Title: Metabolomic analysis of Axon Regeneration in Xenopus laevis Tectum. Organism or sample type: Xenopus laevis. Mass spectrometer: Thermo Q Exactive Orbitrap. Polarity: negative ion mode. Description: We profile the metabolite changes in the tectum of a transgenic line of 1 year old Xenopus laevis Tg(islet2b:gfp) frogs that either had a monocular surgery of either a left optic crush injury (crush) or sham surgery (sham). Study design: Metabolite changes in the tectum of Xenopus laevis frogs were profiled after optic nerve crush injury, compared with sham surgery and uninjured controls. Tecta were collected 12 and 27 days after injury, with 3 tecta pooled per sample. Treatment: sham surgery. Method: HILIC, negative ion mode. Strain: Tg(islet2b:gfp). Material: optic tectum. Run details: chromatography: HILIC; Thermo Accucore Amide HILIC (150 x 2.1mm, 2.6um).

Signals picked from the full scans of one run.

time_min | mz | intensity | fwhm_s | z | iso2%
6.03 | 172.087 | 2.6e7 | 17 | - | -
6.03 | 112.984 | 1.6e7 | 9 | 1 | 1
6.03 | 144.923 | 8.6e6 | 19 | - | -
6.03 | 116.920 | 9.5e5 | 5 | - | -
6.06 | 91.002 | 5.8e7 | 6 | - | -
6.06 | 179.055 | 7.8e5 | 12 | - | -
6.10 | 91.002 | 6.4e7 | 7 | - | -
6.15 | 91.002 | 5.1e7 | 4 | - | -
6.17 | 99.925 | 1.1e6 | 17 | - | -
6.19 | 115.920 | 4.8e6 | 12 | - | -
6.19 | 89.023 | 3.6e6 | 27 | - | -
6.19 | 130.061 | 1.0e6 | 20 | 1 | -
6.20 | 91.002 | 6.5e7 | 4 | - | -
6.22 | 115.920 | 5.6e6 | 9 | - | -
6.24 | 91.002 | 6.6e7 | 4 | - | -
6.26 | 172.087 | 2.2e7 | 9 | - | -
6.26 | 134.894 | 1.6e7 | 5 | - | -
6.26 | 115.920 | 7.8e6 | 5 | - | -
6.26 | 136.891 | 4.6e6 | 4 | - | -
6.26 | 135.894 | 1.7e6 | 4 | 1 | -
6.26 | 116.920 | 8.9e5 | 7 | - | -
6.26 | 208.064 | 8.5e5 | 22 | - | -
6.26 | 235.926 | 7.7e5 | 3 | - | -
6.26 | 132.899 | 7.6e5 | 4 | - | -
6.31 | 91.002 | 7.2e7 | 9 | - | -
6.34 | 196.072 | 5.6e6 | 19 | 1 | -
6.38 | 112.985 | 1.0e7 | 8 | - | -
6.38 | 89.023 | 3.5e6 | 7 | - | -
6.41 | 134.894 | 1.0e7 | 6 | - | -
6.41 | 136.891 | 2.9e6 | 4 | - | -
6.41 | 135.894 | 1.1e6 | 6 | - | -
6.47 | 144.923 | 3.8e6 | 3 | - | -
6.47 | 82.953 | 7.8e5 | 4 | - | -
6.48 | 91.002 | 4.9e7 | 4 | - | -
6.48 | 172.087 | 2.7e7 | 12 | - | -
6.48 | 112.984 | 1.1e7 | 8 | - | -
6.48 | 144.923 | 6.4e6 | 9 | - | -
6.48 | 99.925 | 1.7e6 | 23 | - | -
6.48 | 208.064 | 1.3e6 | 5 | 1 | 29
6.48 | 132.923 | 9.8e5 | 14 | - | -
6.50 | 115.920 | 6.2e6 | 10 | - | -
6.54 | 91.002 | 5.6e7 | 3 | - | -
6.55 | 215.033 | 1.4e6 | 32 | - | -
6.57 | 91.002 | 6.4e7 | 4 | - | -
6.61 | 91.002 | 6.6e7 | 4 | - | -
6.61 | 89.023 | 3.7e6 | 32 | - | -
6.62 | 115.920 | 4.5e6 | 8 | - | -
6.64 | 112.985 | 9.6e6 | 6 | - | -
6.69 | 92.006 | 9.1e5 | 4 | - | -
6.73 | 112.984 | 9.4e6 | 10 | - | -
6.80 | 116.927 | 1.8e6 | 47 | - | -
6.80 | 132.922 | 1.1e6 | 7 | - | -
6.82 | 172.087 | 2.7e7 | 27 | - | -
6.82 | 144.923 | 8.6e6 | 7 | 1 | 3
6.82 | 134.894 | 8.2e6 | 6 | - | -
6.82 | 136.891 | 2.4e6 | 8 | - | -
6.82 | 243.968 | 1.1e6 | 27 | 1 | 3
6.82 | 116.920 | 9.7e5 | 5 | 1 | 10
6.82 | 145.923 | 9.1e5 | 8 | 1 | -
6.82 | 135.894 | 8.4e5 | 8 | - | -
6.83 | 91.002 | 5.4e7 | 4 | - | -
6.88 | 91.002 | 6.5e7 | 3 | - | -
6.90 | 115.920 | 2.8e6 | 8 | - | -
6.95 | 91.002 | 5.8e7 | 9 | - | -
6.97 | 136.891 | 1.2e6 | 8 | - | -
6.99 | 112.984 | 8.2e6 | 14 | - | -
7.01 | 91.002 | 5.5e7 | 5 | 1 | -
7.06 | 91.002 | 6.4e7 | 5 | - | -
7.08 | 89.023 | 3.5e6 | 10 | - | -
7.09 | 115.920 | 5.3e6 | 8 | - | -
7.09 | 116.927 | 1.7e6 | 20 | - | -
7.11 | 112.985 | 7.4e6 | 4 | - | -
7.15 | 91.002 | 6.2e7 | 7 | - | -
7.16 | 112.985 | 8.0e6 | 12 | - | -
7.18 | 91.002 | 4.9e7 | 4 | 1 | -
7.20 | 89.023 | 3.0e6 | 19 | - | -
7.23 | 91.002 | 4.8e7 | 8 | 1 | -
7.23 | 172.087 | 1.6e7 | 5 | - | -
7.27 | 115.920 | 4.2e6 | 8 | - | -
7.29 | 112.984 | 7.6e6 | 14 | - | -
7.36 | 116.920 | 9.5e5 | 5 | - | -
7.37 | 172.087 | 2.4e7 | 5 | - | -
7.37 | 115.920 | 8.2e6 | 7 | - | -
7.37 | 134.894 | 6.8e6 | 6 | - | -
7.37 | 136.891 | 2.1e6 | 6 | - | -
7.37 | 116.927 | 1.8e6 | 18 | - | -
7.37 | 132.922 | 9.1e5 | 6 | - | -
7.37 | 145.923 | 8.9e5 | 6 | - | -
7.37 | 135.894 | 7.8e5 | 6 | - | -
7.41 | 91.002 | 5.5e7 | 5 | - | -
7.44 | 89.023 | 2.2e6 | 5 | - | -
7.46 | 99.925 | 2.5e6 | 10 | - | -
7.48 | 172.087 | 2.2e7 | 15 | - | -
7.48 | 115.920 | 7.6e6 | 7 | - | -
7.48 | 112.984 | 7.5e6 | 5 | - | -
7.48 | 134.894 | 7.2e6 | 6 | - | -
7.48 | 136.891 | 2.1e6 | 7 | - | -
7.48 | 132.922 | 9.8e5 | 5 | - | -
7.48 | 116.920 | 8.8e5 | 4 | 1 | 5
7.48 | 135.894 | 7.7e5 | 6 | 1 | 34
